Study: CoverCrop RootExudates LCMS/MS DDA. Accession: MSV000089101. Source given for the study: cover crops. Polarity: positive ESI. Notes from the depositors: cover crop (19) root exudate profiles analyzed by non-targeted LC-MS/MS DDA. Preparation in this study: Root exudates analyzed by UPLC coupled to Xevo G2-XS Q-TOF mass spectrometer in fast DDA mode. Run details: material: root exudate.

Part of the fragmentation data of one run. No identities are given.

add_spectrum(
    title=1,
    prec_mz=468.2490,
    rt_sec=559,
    mzs=[134.116,143.141,165.123,177.122,193.170,208.169,282.075,297.193,307.903,315.175,323.140,327.158,341.232,347.219,350.153,352.311,373.102,391.298,429.189,434.309,450.314,451.332],
    intensities=[345,308,333,259,271,284,407,321,345,506,394,370,333,296,333,444,999,308,546,271,308,641]
)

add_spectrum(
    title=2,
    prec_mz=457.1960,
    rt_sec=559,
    mzs=[80.952,201.125,265.117,335.150,335.167,357.139,357.160,358.149,359.154,376.182,400.254,412.203,417.207],
    intensities=[34,32,36,100,83,49,36,57,32,999,34,28,35]
)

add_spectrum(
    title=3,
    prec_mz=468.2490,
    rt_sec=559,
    mzs=[123.080,224.147,229.160,231.163,240.268,252.229,271.080,327.157,337.140,341.262,342.128,347.167,353.207,363.122,365.234,367.150,369.145,374.782,375.074,382.705,427.240,461.126],
    intensities=[328,358,612,373,328,343,999,418,343,477,552,373,328,701,343,447,432,462,567,507,552,373]
)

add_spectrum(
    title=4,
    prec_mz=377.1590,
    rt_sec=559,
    mzs=[85.108,145.092,173.144,180.101,187.158,192.104,199.126,201.092,208.169,211.983,247.141,272.046,283.216,294.831,295.159,336.221,337.158,341.203,341.212,342.211,358.193,360.347],
    intensities=[407,271,757,295,239,566,223,271,319,247,223,231,670,263,399,391,247,507,999,316,279,415]
)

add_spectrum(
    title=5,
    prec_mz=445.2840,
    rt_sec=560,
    mzs=[83.090,128.056,161.131,161.139,191.129,209.048,231.166,240.044,243.125,250.158,301.100,318.207,319.112,325.199,331.130,339.139,404.185,404.202,405.034,409.078,410.217,410.329],
    intensities=[542,442,400,385,342,485,628,342,714,471,557,342,428,357,428,357,599,828,999,371,428,457]
)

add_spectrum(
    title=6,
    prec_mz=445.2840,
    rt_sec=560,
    mzs=[103.076,120.085,127.067,160.050,202.132,203.148,214.181,241.171,305.155,323.036,341.178,357.153,359.186,362.983,365.280,369.135,385.186,390.180,404.158,409.294,410.663,445.278],
    intensities=[139,145,151,182,176,169,145,406,206,224,164,230,248,133,133,303,176,151,406,145,145,999]
)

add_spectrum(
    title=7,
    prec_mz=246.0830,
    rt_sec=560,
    mzs=[88.027,105.004,118.923,124.089,127.993,128.061,144.086,145.070,148.090,158.078,159.080,159.109,172.078,186.094,187.093,187.102,187.110,187.166,200.108,201.116,203.081,204.099],
    intensities=[138,53,50,880,57,109,50,359,96,55,63,50,88,999,247,246,86,48,68,50,54,70]
)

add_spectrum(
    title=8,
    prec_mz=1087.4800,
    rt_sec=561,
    mzs=[672.312,705.304,711.286,744.026,753.469,772.568,775.297,869.075,872.465,931.884,949.861,959.453,986.106,1006.901,1023.952],
    intensities=[513,540,513,540,999,621,513,675,621,513,540,675,486,567,621]
)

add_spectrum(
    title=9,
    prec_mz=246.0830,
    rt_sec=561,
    mzs=[95.088,115.968,118.076,119.086,120.075,124.087,124.096,135.089,143.090,145.063,165.113,177.120,186.094,187.099,188.125,202.077,204.127,215.096,229.058,231.082,231.100,231.116],
    intensities=[76,76,79,133,69,538,129,66,152,117,111,76,594,999,177,101,104,126,73,164,142,85]
)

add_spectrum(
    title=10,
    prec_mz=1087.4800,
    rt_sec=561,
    mzs=[131.974,437.243,643.262,663.978,698.693,741.868,755.344,815.896,930.375,973.008,992.405,1002.182,1004.911,1069.119,1078.539,1079.436,1087.465],
    intensities=[51,84,76,92,51,49,73,49,113,59,67,49,57,54,59,154,999]
)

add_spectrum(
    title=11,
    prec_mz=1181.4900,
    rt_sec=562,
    mzs=[140.070,413.194,586.264,690.317,691.304,709.313,734.284,751.327,768.265,775.341,794.346,838.323,879.399,923.350,953.387,999.628,1009.299,1020.106,1023.825,1027.329,1118.806,1138.499],
    intensities=[428,392,749,464,357,999,464,482,482,375,357,464,321,357,642,392,500,446,714,321,339,339]
)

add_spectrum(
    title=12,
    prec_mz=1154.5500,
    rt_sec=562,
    mzs=[241.124,345.150,363.164,432.203,517.229,603.242,603.281,775.330,803.406,821.245,852.234,861.377,881.392,967.430,1035.489,1047.416,1052.483,1080.519,1114.455,1120.485,1139.511,1154.549],
    intensities=[172,365,127,365,194,127,155,238,133,133,133,393,133,155,127,138,183,127,260,216,227,999]
)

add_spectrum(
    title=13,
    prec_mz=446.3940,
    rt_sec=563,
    mzs=[106.042,124.052,173.082,207.037,207.137,226.063,279.200,296.972,304.180,309.165,324.779,328.169,340.347,340.356,340.372,341.009,341.357,359.216,379.054,405.198,406.201,406.314],
    intensities=[189,189,194,212,137,246,149,166,171,286,166,149,476,999,177,234,280,200,171,217,234,166]
)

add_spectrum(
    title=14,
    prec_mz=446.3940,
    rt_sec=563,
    mzs=[178.958,203.127,305.097,311.200,317.111,340.324,340.354,340.369,341.360,347.158,357.197,364.177,369.157,370.290,384.373,405.250,407.198,416.147,417.207,428.410,430.085,446.389],
    intensities=[116,107,112,121,288,116,999,384,303,116,377,121,186,112,414,126,116,126,112,172,107,128]
)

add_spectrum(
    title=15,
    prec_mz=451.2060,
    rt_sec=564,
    mzs=[138.063,142.086,153.138,205.046,268.187,283.158,284.084,306.112,323.156,328.954,331.205,337.160,366.651,369.156,370.152,407.136,410.290,411.095,411.211,413.202,423.201,434.209],
    intensities=[266,293,400,266,333,293,573,266,519,400,453,813,400,999,426,266,360,893,493,466,360,280]
)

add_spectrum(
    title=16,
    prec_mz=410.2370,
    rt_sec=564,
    mzs=[59.051,100.110,143.087,209.090,217.197,219.010,239.180,241.160,251.139,251.155,252.139,255.143,269.151,269.162,273.975,279.141,280.137,280.149,284.193,328.195,339.146,369.185],
    intensities=[89,119,122,82,86,129,204,99,630,148,122,96,260,363,105,999,145,188,86,339,92,175]
)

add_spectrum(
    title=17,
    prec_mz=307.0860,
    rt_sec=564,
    mzs=[77.009,84.044,120.083,134.105,156.892,184.887,185.000,204.072,209.142,225.143,227.186,236.072,243.221,249.242,261.064,262.086,270.151,275.087,276.089,289.117,290.115,291.119],
    intensities=[30,29,42,36,43,33,40,30,75,36,35,42,47,32,45,46,37,225,121,89,999,187]
)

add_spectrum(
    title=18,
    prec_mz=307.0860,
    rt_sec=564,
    mzs=[91.058,142.121,147.117,157.067,203.094,222.138,232.130,238.126,248.065,261.064,261.077,262.078,263.077,264.068,265.108,275.081,275.093,276.095,289.196,290.116,291.119,293.151],
    intensities=[30,41,30,32,61,74,71,38,70,47,127,71,31,51,80,64,208,31,69,999,185,35]
)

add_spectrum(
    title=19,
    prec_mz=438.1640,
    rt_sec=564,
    mzs=[224.928,224.944,224.958,237.107,293.184,300.305,337.059,351.171,356.128,357.139,357.151,375.302,380.215,392.244,394.197,395.201,397.202,402.265,403.266,407.174,420.190,426.225],
    intensities=[48,292,73,54,40,84,51,34,56,456,999,54,34,87,889,124,60,51,34,36,41,34]
)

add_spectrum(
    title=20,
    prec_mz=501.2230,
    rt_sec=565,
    mzs=[109.063,109.988,110.041,174.062,210.079,210.089,310.151,313.704,316.156,362.151,373.230,378.121,379.985,385.161,412.166,416.183,416.204,417.199,419.128,452.791,460.240,466.295],
    intensities=[213,351,180,219,199,366,225,236,167,196,426,173,213,271,282,999,221,351,328,184,201,299]
)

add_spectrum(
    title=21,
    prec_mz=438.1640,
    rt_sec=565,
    mzs=[132.048,145.126,198.131,224.947,225.949,293.156,313.189,322.170,339.153,345.135,347.708,357.150,382.331,392.318,394.199,395.210,397.168,398.250,402.306,403.226,405.347,420.244],
    intensities=[41,45,97,425,93,34,44,37,56,41,47,999,41,42,772,172,53,58,37,37,64,42]
)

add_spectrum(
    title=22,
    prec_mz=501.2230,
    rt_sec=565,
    mzs=[110.036,123.040,151.125,177.110,210.082,210.092,223.086,289.115,301.214,308.229,317.211,357.153,374.215,386.892,397.218,416.181,417.190,419.131,438.088,445.210,461.104,484.307],
    intensities=[280,179,179,101,358,351,110,183,142,119,115,128,202,110,179,999,163,298,128,115,124,105]
)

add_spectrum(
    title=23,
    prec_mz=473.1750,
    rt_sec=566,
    mzs=[165.055,258.126,259.147,277.231,317.209,322.201,334.170,345.145,345.211,351.134,357.130,357.149,369.145,369.158,375.198,391.232,392.162,432.338,437.190,446.248,451.162,455.234],
    intensities=[89,122,163,69,55,57,67,93,89,999,69,57,69,91,163,57,65,72,79,55,62,81]
)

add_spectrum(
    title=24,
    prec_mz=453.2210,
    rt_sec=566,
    mzs=[107.021,123.042,138.064,138.071,139.068,139.075,190.130,233.072,237.109,238.114,239.121,239.135,240.126,321.253,353.191,353.212,371.170,371.203,372.226,393.202,405.328,435.223],
    intensities=[44,85,999,305,69,26,73,22,414,114,350,74,27,54,49,33,56,22,22,37,29,28]
)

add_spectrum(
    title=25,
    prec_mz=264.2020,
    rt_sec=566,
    mzs=[81.073,91.056,110.065,123.082,126.094,135.118,149.131,153.109,165.116,171.102,182.164,187.154,207.114,208.035,222.094,222.132,223.136,233.120,234.184,235.134,249.057,262.228],
    intensities=[500,605,368,368,342,486,381,552,644,526,526,578,473,329,368,657,329,881,434,643,999,460]
)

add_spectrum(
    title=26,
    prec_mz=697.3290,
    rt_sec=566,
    mzs=[210.078,210.088,210.097,250.219,252.964,311.148,343.199,349.157,366.142,383.185,411.189,411.208,509.230,514.943,597.300,608.272,611.983,637.318,644.559,652.166,657.247,693.327],
    intensities=[197,999,398,134,174,192,139,157,285,174,168,418,163,470,244,174,174,168,383,139,360,343]
)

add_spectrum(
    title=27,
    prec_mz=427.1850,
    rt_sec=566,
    mzs=[161.138,169.106,209.121,210.095,210.935,211.027,274.116,294.239,295.183,300.196,301.231,304.877,307.936,308.297,309.275,309.285,381.197,386.184,387.192,387.258,392.315,400.352],
    intensities=[320,331,400,240,411,354,377,251,240,297,274,263,274,297,309,999,240,542,457,537,297,274]
)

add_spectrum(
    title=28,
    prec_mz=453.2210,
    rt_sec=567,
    mzs=[123.044,138.066,139.070,147.121,152.081,175.079,189.082,196.187,237.109,237.129,238.109,238.124,239.127,239.149,240.121,265.071,279.088,327.155,353.199,353.213,372.335,422.329],
    intensities=[55,999,20,12,14,15,15,13,355,45,32,141,416,14,12,20,13,12,45,55,14,13]
)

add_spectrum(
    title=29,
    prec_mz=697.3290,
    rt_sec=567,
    mzs=[134.098,210.087,227.203,287.169,307.139,309.130,356.231,365.122,367.145,409.186,411.194,441.662,447.109,475.198,481.249,506.700,509.140,527.327,573.419,599.327,609.573,684.196],
    intensities=[145,999,176,151,200,145,188,133,157,406,315,224,145,176,145,133,218,133,212,145,151,145]
)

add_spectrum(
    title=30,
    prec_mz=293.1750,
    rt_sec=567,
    mzs=[83.053,91.054,93.068,95.082,105.043,108.090,124.121,136.121,137.090,158.099,179.078,185.059,193.047,197.119,201.104,206.099,222.132,250.164,256.182,264.098,265.101,278.164],
    intensities=[553,999,369,575,768,461,384,323,323,507,922,461,323,353,538,323,661,753,553,492,338,384]
)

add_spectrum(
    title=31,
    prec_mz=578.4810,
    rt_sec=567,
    mzs=[123.080,164.931,195.100,307.840,337.125,358.142,405.216,427.199,428.411,429.399,444.093,450.261,466.249,472.422,472.440,472.459,473.440,473.456,474.005,516.471,521.148,561.374],
    intensities=[49,64,47,70,47,93,54,49,999,47,53,64,60,86,253,171,86,146,47,58,80,70]
)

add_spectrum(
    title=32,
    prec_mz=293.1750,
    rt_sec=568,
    mzs=[83.080,100.994,112.993,121.960,123.125,124.117,137.025,146.095,153.026,163.152,191.140,192.147,196.977,202.053,207.036,207.112,211.032,250.115,266.249,278.079,278.191,279.197],
    intensities=[479,479,559,500,619,819,539,500,539,999,599,699,479,519,500,479,479,539,539,759,659,759]
)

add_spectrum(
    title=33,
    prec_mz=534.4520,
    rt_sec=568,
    mzs=[250.160,265.154,280.844,282.204,305.106,311.121,313.156,315.191,340.358,341.359,375.227,384.383,384.403,385.390,415.044,472.434,491.318,516.447,516.473,517.246,517.468,523.949],
    intensities=[170,61,51,57,67,59,146,67,999,168,55,393,86,263,57,110,79,75,212,59,136,53]
)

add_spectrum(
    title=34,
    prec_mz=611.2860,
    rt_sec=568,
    mzs=[184.089,219.127,223.161,270.338,275.104,315.039,360.192,391.266,391.369,396.011,404.848,416.410,419.225,419.279,488.964,489.099,536.273,545.397,561.381,571.235,571.347,575.325],
    intensities=[248,149,170,361,206,170,482,482,191,213,163,262,170,191,213,999,262,156,163,319,333,262]
)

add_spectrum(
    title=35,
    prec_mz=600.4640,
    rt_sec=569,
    mzs=[96.912,100.115,109.100,219.137,303.194,308.180,338.236,343.192,373.118,385.189,386.265,390.017,443.290,451.173,484.305,498.259,518.953,526.315,554.341,556.454,560.192,596.559],
    intensities=[353,397,338,353,485,426,367,999,367,617,588,338,544,602,808,514,544,646,353,353,441,353]
)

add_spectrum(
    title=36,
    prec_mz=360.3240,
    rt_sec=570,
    mzs=[91.056,106.055,107.084,109.108,117.071,119.086,120.083,120.092,133.077,133.099,190.160,193.200,240.271,275.184,289.164,301.164,318.217,319.119,319.223,319.273,320.231,360.325],
    intensities=[79,34,25,29,28,999,19,26,16,13,20,12,137,12,13,16,16,22,49,12,19,19]
)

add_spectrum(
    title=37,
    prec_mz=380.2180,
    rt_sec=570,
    mzs=[106.034,108.052,119.091,130.877,156.090,219.143,238.110,249.108,249.122,250.141,252.144,267.206,282.183,285.121,293.185,299.150,311.112,324.233,336.196,339.239,362.170,363.180],
    intensities=[344,442,458,540,442,360,508,344,344,491,409,999,426,360,622,344,344,409,344,360,475,557]
)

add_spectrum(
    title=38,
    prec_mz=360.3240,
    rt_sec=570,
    mzs=[58.066,91.054,102.052,115.054,116.923,117.059,117.070,119.087,120.096,165.102,240.272,241.282,248.107,249.115,254.246,266.164,275.105,275.126,319.167,319.224,320.211,344.153],
    intensities=[18,43,19,19,14,16,43,999,144,14,201,48,14,25,16,23,21,18,18,32,27,22]
)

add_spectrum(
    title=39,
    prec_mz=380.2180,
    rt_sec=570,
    mzs=[142.944,159.004,161.134,167.106,184.073,187.152,199.031,206.108,241.067,251.138,254.153,280.085,282.119,293.149,301.252,312.194,321.209,337.160,339.148,339.172,339.192,363.206],
    intensities=[619,333,428,349,317,396,444,602,444,333,349,349,317,491,349,365,333,539,333,999,999,380]
)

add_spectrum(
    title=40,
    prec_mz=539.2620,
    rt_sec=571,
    mzs=[112.109,125.021,138.067,159.083,177.131,281.047,357.154,359.141,367.222,371.180,385.161,393.208,402.231,421.328,428.229,496.717,505.295,518.315,521.309,521.411,522.246,530.398],
    intensities=[658,561,609,755,828,536,561,561,512,682,634,609,536,658,707,585,512,902,707,999,512,755]
)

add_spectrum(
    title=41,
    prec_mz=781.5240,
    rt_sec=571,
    mzs=[145.122,255.977,345.267,352.229,357.136,367.201,388.175,523.322,551.227,582.336,620.803,658.968,679.437,699.281,699.324,709.480,719.233,720.775,735.386,745.863,754.471,781.530],
    intensities=[18,12,16,13,13,15,15,14,13,13,13,14,13,15,15,13,13,16,12,40,25,999]
)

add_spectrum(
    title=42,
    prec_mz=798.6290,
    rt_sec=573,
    mzs=[300.198,331.345,337.198,382.815,439.200,442.373,464.265,472.439,474.221,545.072,552.625,560.497,666.699,671.388,683.210,716.825,716.939,732.559,753.476,775.725,782.111,798.623],
    intensities=[23,30,22,22,21,28,26,64,25,36,29,26,24,26,47,23,25,21,161,23,22,999]
)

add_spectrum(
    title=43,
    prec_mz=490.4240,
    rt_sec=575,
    mzs=[123.117,180.101,214.024,273.085,283.094,296.334,322.004,329.221,340.358,361.095,362.322,368.265,369.109,371.174,387.146,409.096,449.244,455.340,462.246,468.291,476.017,487.148],
    intensities=[29,34,44,30,33,999,39,58,37,48,50,40,56,30,37,33,45,56,32,36,36,37]
)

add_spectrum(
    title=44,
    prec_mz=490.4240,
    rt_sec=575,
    mzs=[184.065,213.196,235.958,245.114,274.955,296.330,297.312,297.331,297.348,322.064,331.167,351.135,368.848,369.102,400.230,421.214,430.443,444.393,449.265,450.193,456.139,461.294],
    intensities=[70,74,158,84,123,999,130,236,109,102,98,88,134,84,81,74,74,141,95,88,95,91]
)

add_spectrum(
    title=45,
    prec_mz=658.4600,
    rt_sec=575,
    mzs=[101.055,101.061,101.069,102.061,117.087,175.133,217.146,218.146,236.171,275.192,315.136,369.320,389.154,406.331,410.179,459.054,494.225,503.315,518.044,613.229,614.320,641.467],
    intensities=[578,999,285,131,81,106,405,96,128,94,77,109,143,91,81,96,99,116,84,114,91,121]
)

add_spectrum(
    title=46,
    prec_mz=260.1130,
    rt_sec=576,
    mzs=[120.092,121.111,133.098,135.899,136.932,141.007,159.022,165.072,168.039,170.099,177.024,178.972,203.104,205.062,232.088,232.113,242.184,243.210,245.123,246.123,246.134,260.112],
    intensities=[102,72,63,63,379,114,75,72,84,63,93,72,96,81,99,102,162,72,999,122,152,99]
)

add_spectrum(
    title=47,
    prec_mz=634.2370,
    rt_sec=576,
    mzs=[155.997,195.063,247.174,281.095,367.147,373.123,377.222,387.169,396.884,496.211,506.684,512.286,515.604,535.065,539.725,580.311,582.225,582.245,592.248,594.060,598.188,625.277],
    intensities=[482,232,330,535,330,259,196,205,232,223,196,312,999,232,250,366,223,455,223,214,330,232]
)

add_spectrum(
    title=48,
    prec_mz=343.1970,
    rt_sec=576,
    mzs=[101.090,121.107,133.100,136.963,169.122,181.108,183.093,191.102,216.148,217.057,217.066,221.147,224.106,225.087,227.094,241.119,288.139,298.302,303.245,326.183,326.257,326.279],
    intensities=[474,610,406,406,423,457,525,491,356,406,569,356,508,542,559,999,474,440,745,372,762,372]
)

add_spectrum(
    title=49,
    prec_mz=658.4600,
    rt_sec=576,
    mzs=[101.057,101.064,102.066,115.084,117.085,117.093,159.099,176.143,177.119,217.146,217.159,275.182,498.060,500.318,516.335,519.285,527.262,562.470,570.083,594.421,651.353,658.461],
    intensities=[304,999,82,74,49,61,114,57,91,161,136,76,85,55,55,55,62,74,59,61,70,260]
)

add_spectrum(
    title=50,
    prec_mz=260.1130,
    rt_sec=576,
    mzs=[118.920,119.083,121.061,133.107,141.011,142.009,157.094,161.046,171.084,175.094,180.086,181.059,202.079,214.135,215.082,220.125,224.147,244.110,245.090,245.124,246.127,246.137],
    intensities=[51,57,46,49,128,44,57,46,46,49,132,53,46,99,60,73,82,90,73,999,59,108]
)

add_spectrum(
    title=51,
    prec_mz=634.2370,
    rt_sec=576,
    mzs=[179.083,217.128,293.212,299.123,333.679,337.222,352.234,367.142,403.230,408.167,453.177,505.198,512.980,513.037,537.991,539.203,552.291,561.324,582.724,593.220,598.261,625.240],
    intensities=[338,676,403,387,387,338,999,548,387,531,483,403,354,387,757,709,467,596,773,886,354,354]
)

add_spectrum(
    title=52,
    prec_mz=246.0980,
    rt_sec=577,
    mzs=[97.963,109.099,118.920,124.087,135.081,147.119,148.087,165.073,165.093,165.146,180.097,195.885,203.157,208.986,218.076,229.049,230.099,230.869,231.102,231.116,232.112,244.112],
    intensities=[112,67,101,999,90,101,79,67,82,75,108,146,71,75,79,79,82,79,979,337,105,168]
)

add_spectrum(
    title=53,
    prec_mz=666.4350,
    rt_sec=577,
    mzs=[137.061,226.145,263.976,314.172,316.097,351.229,371.148,371.181,372.241,402.105,495.918,498.244,510.383,514.319,535.083,574.332,579.180,581.370,584.972,606.413,607.891,625.277],
    intensities=[253,394,267,380,296,999,310,253,253,281,535,464,310,296,394,506,253,324,267,267,281,253]
)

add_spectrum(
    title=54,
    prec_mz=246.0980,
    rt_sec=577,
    mzs=[83.060,86.027,106.064,107.045,107.061,117.074,121.092,124.087,134.094,136.052,142.041,148.089,165.028,184.088,190.081,201.044,208.035,217.084,230.095,230.124,231.107,232.116],
    intensities=[115,43,56,47,146,49,39,999,51,113,58,39,45,47,45,37,41,41,53,43,350,51]
)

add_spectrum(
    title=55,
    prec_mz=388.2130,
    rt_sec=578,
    mzs=[105.870,138.077,161.138,164.997,199.100,216.992,217.015,217.053,218.001,218.993,225.813,236.018,236.155,237.172,242.157,251.064,251.177,261.037,305.889,347.196,347.209,348.194],
    intensities=[324,338,619,310,422,324,900,915,830,394,394,408,380,689,380,324,999,850,422,380,560,394]
)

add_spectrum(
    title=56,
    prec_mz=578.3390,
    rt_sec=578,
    mzs=[89.061,161.028,225.053,278.995,289.157,301.069,301.144,343.197,355.039,371.239,379.085,389.267,405.120,451.797,496.136,508.601,519.265,533.297,533.320,533.390,537.281,538.262],
    intensities=[16,16,22,27,16,28,999,21,26,16,16,27,42,21,16,39,21,21,16,16,16,39]
)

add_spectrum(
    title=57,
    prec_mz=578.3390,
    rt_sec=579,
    mzs=[80.055,107.047,141.022,159.119,179.119,193.154,212.864,249.180,282.123,301.072,301.145,302.146,355.127,388.221,409.177,447.723,518.250,529.822,534.296,536.617,546.753,570.393],
    intensities=[16,14,11,15,12,12,18,14,14,58,999,25,18,28,13,15,14,14,23,15,17,14]
)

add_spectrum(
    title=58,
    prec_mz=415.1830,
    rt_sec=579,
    mzs=[77.046,109.103,129.016,162.089,175.108,183.168,190.115,215.141,217.116,228.174,235.123,255.118,260.168,311.305,313.212,313.341,339.197,363.271,373.249,374.154,374.234,378.306],
    intensities=[841,552,631,710,526,683,657,526,526,999,631,552,788,736,972,552,552,867,762,578,683,736]
)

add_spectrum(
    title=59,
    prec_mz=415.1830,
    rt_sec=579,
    mzs=[121.098,173.134,198.809,199.004,217.108,220.136,231.180,250.100,254.125,281.232,282.281,332.858,333.123,353.283,374.147,375.099,375.201,375.236,375.301,376.256,378.347,407.261],
    intensities=[500,400,660,580,660,500,700,400,879,400,660,759,420,799,459,540,999,679,859,420,600,480]
)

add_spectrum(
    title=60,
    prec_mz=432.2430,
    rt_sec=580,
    mzs=[83.083,137.071,194.105,229.126,236.082,246.051,247.032,247.231,264.160,267.190,270.183,278.130,278.139,291.143,305.124,309.114,310.888,349.157,354.397,391.187,393.082,396.331],
    intensities=[207,225,198,252,189,333,270,270,288,207,252,245,379,999,225,198,288,347,216,216,378,369]
)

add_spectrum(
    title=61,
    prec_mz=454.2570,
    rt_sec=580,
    mzs=[97.064,135.116,152.099,185.157,200.840,201.089,203.043,230.167,237.090,239.129,265.044,285.254,301.068,336.251,367.242,372.174,373.160,397.314,413.199,418.265,427.223,436.207],
    intensities=[311,830,328,541,311,311,295,311,458,328,344,328,328,344,999,475,590,491,868,328,426,328]
)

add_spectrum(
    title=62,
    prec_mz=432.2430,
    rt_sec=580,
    mzs=[221.965,236.128,244.851,249.183,264.150,267.082,274.026,291.143,299.285,306.169,312.290,333.228,346.146,347.191,350.144,351.119,351.192,391.156,391.227,391.263,392.125,392.194],
    intensities=[136,344,175,136,115,115,126,999,153,158,126,147,213,131,251,120,131,142,235,136,126,180]
)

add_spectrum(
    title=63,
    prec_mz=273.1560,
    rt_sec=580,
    mzs=[77.039,88.076,137.965,143.092,147.081,157.100,171.118,185.102,186.103,187.051,212.159,225.128,226.138,227.181,228.181,236.149,240.144,240.153,241.157,255.178,256.182,259.102],
    intensities=[36,72,50,35,43,71,56,160,59,50,112,61,71,83,54,45,136,217,69,999,52,52]
)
